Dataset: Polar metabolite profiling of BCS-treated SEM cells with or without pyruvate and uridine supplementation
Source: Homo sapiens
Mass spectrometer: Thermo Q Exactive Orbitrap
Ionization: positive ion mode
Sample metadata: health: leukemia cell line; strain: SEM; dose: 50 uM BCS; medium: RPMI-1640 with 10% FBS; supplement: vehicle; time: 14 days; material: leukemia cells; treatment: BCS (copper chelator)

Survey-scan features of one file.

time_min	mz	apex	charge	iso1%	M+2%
1.25	171.112	7.6e5	-	-	-
1.30	178.122	1.1e6	-	-	-
1.69	385.271	1.4e6	1	27	-
1.72	838.548	1.9e6	1	50	-
1.72	812.537	1.8e6	1	47	-
1.72	836.532	1.6e6	1	49	-
1.72	577.515	1.6e6	1	45	-
1.72	605.548	1.2e6	1	43	-
1.72	766.554	1.0e6	-	-	-
1.72	884.535	8.0e5	-	-	-
1.72	885.539	7.8e5	1	86	-
1.72	336.324	6.5e5	-	-	-
1.74	904.583	9.3e6	1	51	18
1.74	790.552	7.8e6	1	50	-
1.74	627.529	7.4e6	1	45	12
1.74	887.555	3.1e6	1	56	23
1.74	902.386	2.9e6	1	54	22
1.74	885.359	2.6e6	1	51	19
1.74	788.536	1.7e6	1	49	-
1.74	840.563	1.6e6	1	46	-
1.74	902.567	1.4e6	1	47	-
1.74	762.518	1.4e6	1	43	51
1.74	625.513	1.1e6	1	38	-
1.74	901.337	8.8e5	-	-	-
1.74	814.552	8.7e5	1	49	-
1.74	918.365	8.5e5	1	48	-
1.74	869.362	8.2e5	1	66	-
1.74	749.520	6.9e5	-	-	-
1.74	603.532	6.1e5	1	50	-
1.76	750.531	3.4e6	1	45	-
1.76	538.518	1.8e6	1	45	-
1.76	674.278	1.4e6	1	29	-
1.76	663.449	1.2e6	1	45	-
1.76	520.507	9.3e5	1	35	-
1.76	793.549	8.0e5	-	-	-
1.76	748.516	7.5e5	-	-	-
1.76	90.176	6.9e5	-	-	-
1.76	680.471	6.7e5	-	-	-
1.76	654.327	6.2e5	-	-	-
1.79	768.543	1.2e7	1	46	19
1.79	391.282	1.0e7	1	29	-
1.79	766.528	5.3e6	1	50	-
1.79	752.548	5.2e6	1	47	-
1.79	724.521	5.2e6	1	46	12
1.79	149.023	3.3e6	1	8	-
1.79	856.574	2.8e6	1	47	-
1.79	854.558	1.6e6	1	52	-
1.79	740.517	1.3e6	1	44	-
1.79	702.535	7.0e5	-	-	-
1.81	808.577	3.9e7	1	51	-
1.81	806.562	9.5e6	1	46	-
1.81	834.594	9.2e6	1	47	-
1.81	836.604	8.6e6	1	48	-
1.81	832.579	7.9e6	1	50	-
1.81	858.589	3.2e6	1	60	-
1.81	794.560	2.6e6	1	51	-
1.81	830.563	2.1e6	1	61	-
1.81	105.032	2.0e6	-	-	-
1.81	89.841	1.9e6	-	-	-
1.81	118.064	1.7e6	-	-	-
1.81	778.565	1.1e6	1	48	-
1.81	780.580	1.0e6	1	55	-
1.81	742.531	1.0e6	1	37	-
1.81	89.953	9.8e5	-	-	-
1.81	822.593	9.7e5	1	46	-
1.81	716.516	8.8e5	1	53	-
1.81	738.537	7.9e5	1	47	-
1.81	87.062	7.6e5	-	-	-
1.84	810.592	3.9e7	1	50	22
1.84	782.560	3.2e7	1	49	-
1.84	784.575	1.5e7	1	47	-
1.84	442.035	6.8e6	1	18	-
1.84	768.580	5.9e6	1	51	18
1.84	772.576	5.5e6	1	54	-
1.84	780.545	5.4e6	1	55	-
1.84	794.597	5.3e6	1	56	-
1.84	766.564	4.8e6	1	46	-
1.84	756.543	3.5e6	1	51	-
1.84	796.575	2.7e6	1	54	-
1.84	704.517	2.7e6	1	55	-
1.84	792.581	2.4e6	1	43	-
1.84	814.624	2.3e6	1	52	-
1.84	744.584	2.2e6	1	48	-
1.84	90.065	1.8e6	-	-	-
1.84	720.545	1.6e6	1	55	-
1.84	86.951	1.5e6	-	-	-
1.84	754.527	1.5e6	1	58	-
1.84	475.085	1.3e6	1	31	47
1.84	716.552	1.2e6	1	63	-
1.84	804.546	1.2e6	1	52	-
1.84	800.608	1.1e6	1	58	-
1.84	90.177	9.2e5	-	-	-
1.84	446.991	7.6e5	-	-	-
1.84	279.158	7.6e5	-	-	-
1.84	84.396	6.7e5	-	-	-
1.84	778.529	6.6e5	-	-	-
1.84	87.175	6.1e5	-	-	-
1.84	87.397	5.9e5	-	-	-
1.86	760.575	9.9e7	1	46	14
1.86	786.592	5.6e7	1	51	-
1.86	732.547	3.8e7	1	47	-
1.86	758.559	3.1e7	1	48	-
1.86	105.033	1.2e7	1	9	-
1.86	746.563	1.0e7	1	47	17
1.86	706.531	9.4e6	1	36	8
1.86	730.532	6.4e6	1	38	-
1.86	744.548	5.8e6	1	45	-
1.86	774.591	5.1e6	1	51	10
1.86	84.508	4.8e6	-	-	-
1.86	746.600	4.3e6	1	42	14
1.86	474.007	3.7e6	1	20	14
1.86	796.612	3.6e6	1	42	12
1.86	718.567	3.2e6	1	65	-
1.86	718.531	2.9e6	1	45	-
1.86	87.399	2.7e6	-	-	-
1.86	84.620	2.2e6	-	-	-
1.86	77.038	1.8e6	-	-	-
1.86	81.394	1.8e6	-	-	-
1.86	399.248	1.8e6	1	14	-
1.86	84.284	1.5e6	-	-	-
1.86	798.590	1.4e6	1	49	-
1.86	87.510	1.3e6	-	-	-
1.86	124.999	1.3e6	-	-	-
1.86	87.623	1.3e6	-	-	-
1.86	149.052	1.2e6	-	-	-
1.86	470.066	1.1e6	1	25	-
1.86	690.534	1.1e6	-	-	-
1.86	692.550	1.1e6	1	29	-
1.86	81.505	8.1e5	-	-	-
1.86	772.611	8.1e5	1	69	-
1.86	824.608	7.7e5	1	64	-
1.86	742.568	7.0e5	1	51	-
1.86	352.319	6.8e5	-	-	-
1.86	678.498	6.3e5	-	-	-
1.86	502.039	6.1e5	-	-	-
1.89	163.075	6.7e7	1	11	-
1.89	393.284	3.6e7	1	21	3
1.89	788.606	3.1e7	1	43	13
1.89	343.152	2.9e7	1	20	3
1.89	360.178	1.5e7	1	21	3
1.89	376.257	1.4e7	1	23	3
1.89	118.065	8.9e6	1	9	-
1.89	184.073	5.3e6	1	6	-
1.89	434.310	3.7e6	1	29	-
1.89	352.158	3.4e6	1	16	-
1.89	401.204	2.0e6	1	28	-
1.89	327.006	1.4e6	-	-	-
1.89	329.003	1.2e6	-	-	-
1.89	275.112	1.0e6	-	-	-
1.89	84.507	9.8e5	-	-	-
1.89	776.570	9.5e5	-	-	-
1.89	453.366	7.6e5	-	-	-
1.89	321.240	7.3e5	-	-	-
1.89	421.316	6.2e5	-	-	-
1.89	87.734	6.0e5	-	-	-
1.91	149.059	2.9e8	1	11	-
1.91	315.121	1.2e8	1	20	2
1.91	332.147	9.0e7	1	19	2
1.91	311.184	4.0e6	1	14	-
1.91	441.124	1.6e6	1	38	-
1.91	373.173	1.3e6	1	33	-
1.91	388.210	6.9e5	-	-	-
1.93	337.103	1.6e6	1	23	-
1.93	171.137	1.0e6	-	-	-
1.93	293.195	7.4e5	-	-	-
1.93	811.660	6.9e5	1	50	-
1.93	530.286	6.4e5	-	-	-
1.93	816.637	6.1e5	1	43	-
1.96	703.567	3.0e7	1	43	12
1.96	701.551	3.2e6	1	34	-
1.96	862.616	1.9e6	1	48	-
1.96	218.138	1.7e6	-	-	-
1.96	675.535	1.7e6	1	34	-
1.96	78.174	1.5e6	-	-	-
1.96	731.600	1.4e6	1	41	-
1.96	689.551	9.1e5	1	35	-
1.96	205.158	6.5e5	-	-	-
1.96	280.135	6.5e5	-	-	-
1.98	239.127	6.1e6	1	13	-
1.98	717.583	8.3e5	-	-	-
2.01	228.195	7.9e6	1	15	-
2.01	813.676	2.2e6	1	50	-
2.01	309.226	2.0e6	1	20	-
2.01	192.138	1.3e6	-	-	-
2.01	358.366	1.0e6	-	-	-
2.01	117.091	5.9e5	-	-	-
2.03	264.078	5.2e6	1	13	29
2.03	524.370	4.4e6	1	32	4
2.03	214.180	8.4e5	-	-	-
2.03	299.231	8.0e5	-	-	-
2.03	787.657	7.4e5	1	43	-
2.06	217.106	1.5e6	-	-	-
2.06	272.221	1.3e6	1	17	-
2.06	254.211	1.3e6	1	16	-
2.06	242.174	1.1e6	-	-	-
2.06	295.210	9.6e5	-	-	-
2.06	296.130	8.7e5	1	16	-
2.06	356.012	7.9e5	-	-	-
2.08	335.104	1.6e7	1	18	-
2.08	160.042	1.2e7	1	6	4
